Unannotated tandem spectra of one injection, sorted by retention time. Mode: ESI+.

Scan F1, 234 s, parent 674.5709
++++, 70-100%	284.2950; 355.0699; 371.1008
+++, 30-70%	628.1921
++, 10-30%	223.0635; 285.0092; 299.0616; 359.0283; 373.0823; 429.0881; 445.1194
+, 0-10%	167.0545; 225.0418; 297.0825; 303.0218; 345.0680; 389.1071; 415.1246; 593.1585; 611.1649; 674.5656

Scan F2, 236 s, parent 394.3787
++++, 70-100%	358.3065
+++, 30-70%	59.0627; 336.3233
++, 10-30%	319.2987; 381.2950; 381.3832
+, 0-10%	149.0216; 150.0271; 151.0267; 152.0298; 195.1236; 240.2415; 301.2875; 341.0901; 358.2102; 358.3667; 374.2812; 394.3795

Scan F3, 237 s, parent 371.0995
++++, 70-100%	286.3106
++, 10-30%	149.0233; 195.0166; 219.0564; 268.2971; 279.0920; 355.0681
+, 0-10%	59.0637; 177.0425; 191.0764; 195.0564; 209.0788; 219.0787; 237.0647; 237.0771; 237.0973; 269.2079; 279.1144; 285.0123; 371.0953

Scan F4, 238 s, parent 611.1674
++++, 70-100%	581.4537
+++, 30-70%	538.4211
++, 10-30%	286.3092
+, 0-10%	184.0740; 219.0553; 223.0632; 279.0931; 297.0852; 371.1023; 564.3696; 581.3581

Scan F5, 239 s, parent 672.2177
++++, 70-100%	633.1469
++, 10-30%	538.4225; 581.4523
+, 0-10%	59.0629; 184.0734; 242.2828; 286.3127; 355.0738; 357.0664; 373.0945; 374.0996; 376.0985; 581.5267; 633.3028; 633.4887; 672.2169

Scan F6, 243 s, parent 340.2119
++++, 70-100%	312.3257
++, 10-30%	128.0526; 340.2119
+, 0-10%	162.0401

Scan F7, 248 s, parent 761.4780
++++, 70-100%	219.1744; 761.4841
++, 10-30%	326.3419
+, 0-10%	179.1064; 256.2638; 688.3938; 744.4571

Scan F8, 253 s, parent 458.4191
++++, 70-100%	259.1927; 326.3388
+++, 30-70%	88.1124; 147.0649; 326.3554; 371.3091; 371.3380
++, 10-30%	303.1745; 311.2830; 371.2543; 371.2787
+, 0-10%	123.1155; 173.0394; 175.1503; 256.2613; 301.2308; 326.3071; 354.3371; 416.2998

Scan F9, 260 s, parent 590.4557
++++, 70-100%	430.3887
+++, 30-70%	590.4531
++, 10-30%	174.1479; 297.2783; 350.3402
+, 0-10%	156.1376; 430.2432

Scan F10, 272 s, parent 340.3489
++++, 70-100%	324.3261; 340.3468
++, 10-30%	323.3205
+, 0-10%	55.0569; 56.0607; 57.0709; 67.0593; 69.0708; 70.0769; 95.0862; 97.0986; 121.1013; 122.1062; 124.1169; 125.0936; 125.1226; 126.0993; 129.1040; 135.1176; 136.1202; 137.1248; 141.1146; 156.1334; 165.1483; 191.1808; 261.1077; 305.3120; 323.3324

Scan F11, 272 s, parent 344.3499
++++, 70-100%	344.3490
+++, 30-70%	324.3261; 340.3478
+, 0-10%	135.1161; 136.1203; 140.1158; 149.1346; 152.0560; 196.2022; 235.2494; 270.2702; 305.3099; 323.3208; 324.2314; 324.3556; 327.0779

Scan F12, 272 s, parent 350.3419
++++, 70-100%	344.3495
+++, 30-70%	340.3498
++, 10-30%	324.3248; 350.3439
+, 0-10%	305.3080; 323.3199; 327.0823; 344.2312

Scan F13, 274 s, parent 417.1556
++++, 70-100%	338.3410
++, 10-30%	303.3025; 321.3141; 417.1600
+, 0-10%	147.1146; 296.3287; 305.0496; 361.1054; 396.3909; 411.3805

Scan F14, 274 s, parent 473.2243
++++, 70-100%	338.3419; 417.1569
+++, 30-70%	473.2217
++, 10-30%	165.0304; 321.3163
+, 0-10%	147.0192; 147.1153; 210.9897; 229.0015; 279.1136; 303.3053; 305.0358; 335.1793; 361.0934; 396.3930; 411.3830; 413.2581; 417.2610; 418.1631; 435.3413; 435.4028

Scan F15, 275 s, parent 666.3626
++++, 70-100%	621.3102
++, 10-30%	417.1579; 509.1848; 565.2483; 638.3356; 666.3684
+, 0-10%	223.0518; 271.2069; 279.1153; 335.1777; 338.3419; 453.1225; 473.2243

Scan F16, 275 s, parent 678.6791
++++, 70-100%	673.5267
+++, 30-70%	184.0729
++, 10-30%	339.3442; 340.3479; 678.6840
+, 0-10%	338.3414; 341.3517; 621.3080; 666.3646

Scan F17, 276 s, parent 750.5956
++++, 70-100%	413.2657
+++, 30-70%	673.5245
++, 10-30%	339.3449; 340.3482; 678.6843; 750.5997
+, 0-10%	184.0721; 338.3404; 341.3551; 360.3222; 621.3083; 666.3675

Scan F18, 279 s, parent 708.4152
++++, 70-100%	708.4146
++, 10-30%	88.1138; 679.3636
+, 0-10%	643.2917; 706.1483

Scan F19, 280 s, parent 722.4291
++++, 70-100%	722.4293
++, 10-30%	102.1284; 621.3089
+, 0-10%	101.1074; 338.3397; 383.3301; 383.3986; 509.1875; 549.0255; 565.2473

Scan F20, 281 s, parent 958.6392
++++, 70-100%	621.3090
+++, 30-70%	958.6434
++, 10-30%	565.2483
+, 0-10%	335.1771; 509.1854; 722.4288

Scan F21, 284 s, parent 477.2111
++++, 70-100%	360.3225
+++, 30-70%	335.1765; 417.1581
++, 10-30%	271.2050; 279.1136; 361.0951
+, 0-10%	213.1618; 215.1419; 223.0510; 241.0612; 243.1725; 305.0334; 477.2141

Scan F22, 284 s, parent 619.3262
++++, 70-100%	509.1844; 565.2473
+++, 30-70%	223.0521
++, 10-30%	271.2053; 279.1133; 453.1197
+, 0-10%	141.0721; 175.0136; 205.0396; 215.1410; 241.0637; 297.1232; 321.0319; 335.1758; 397.0661; 453.1443; 569.2435

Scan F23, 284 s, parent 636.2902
++++, 70-100%	509.1843; 565.2458
++, 10-30%	223.0509; 271.2052; 279.1154; 453.1243; 569.2407
+, 0-10%	215.1430; 241.0630; 297.1216; 335.1736; 397.0553; 513.1821; 625.2991

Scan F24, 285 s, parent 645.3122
++++, 70-100%	509.1846
+++, 30-70%	453.1224; 621.3096
++, 10-30%	223.0519; 271.2054; 279.1144; 335.1768; 397.0600; 565.2468
+, 0-10%	213.1636; 215.1435; 241.0628; 243.1745; 297.1251; 321.0292; 377.0910; 433.1538; 569.2418

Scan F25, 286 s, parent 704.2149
++++, 70-100%	621.3102; 666.3680
+++, 30-70%	704.2124
++, 10-30%	355.0693; 357.0680; 371.1003; 373.0989; 431.0865; 447.1184; 509.1857; 644.2950
+, 0-10%	223.0625; 297.0830; 299.0620; 301.0595; 356.0711; 359.0276; 360.0281; 361.0269; 372.1015; 429.0893; 430.0902; 433.1543; 445.1199; 446.1212; 453.1219; 565.2490; 669.1760

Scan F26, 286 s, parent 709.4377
++++, 70-100%	88.1135
+++, 30-70%	704.2123
++, 10-30%	89.1161; 355.0692; 357.0679; 371.1012; 373.0995; 431.0862; 447.1168; 621.3093; 644.2953; 666.3671
+, 0-10%	223.0636; 299.0632; 301.0593; 356.0703; 359.0291; 360.0282; 361.0270; 372.1028; 429.0863; 430.0910; 445.1176; 446.1192; 643.2924; 669.1777

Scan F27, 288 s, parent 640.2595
++++, 70-100%	623.3148
++, 10-30%	510.1888; 511.1918; 567.2543
+, 0-10%	223.0522; 280.1180; 336.1806; 454.1257; 455.1290; 509.1848; 566.2510; 621.3117; 622.3137

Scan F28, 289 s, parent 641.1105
++++, 70-100%	624.3185
++, 10-30%	511.1906; 512.1927; 568.2552; 623.3156
+, 0-10%	454.1243; 455.1271; 456.1305; 510.1876; 567.2523

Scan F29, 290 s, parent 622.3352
++++, 70-100%	510.1888; 566.2513
+++, 30-70%	509.1852
++, 10-30%	223.0518; 279.1146; 335.1770; 336.1805; 453.1219; 454.1259; 565.2470
+, 0-10%	215.1428; 216.1462; 224.0550; 271.2054; 272.2091; 280.1177; 397.0604; 398.0633; 433.1530; 434.1570; 620.3270

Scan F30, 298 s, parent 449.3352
++++, 70-100%	149.0225; 413.2657
+++, 30-70%	59.0629
++, 10-30%	167.0341; 209.0812; 391.2838
+, 0-10%	189.0198; 191.0715; 210.0959; 279.1576; 279.1795; 301.1406; 449.3386

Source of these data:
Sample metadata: run type: pooled QC
Dataset: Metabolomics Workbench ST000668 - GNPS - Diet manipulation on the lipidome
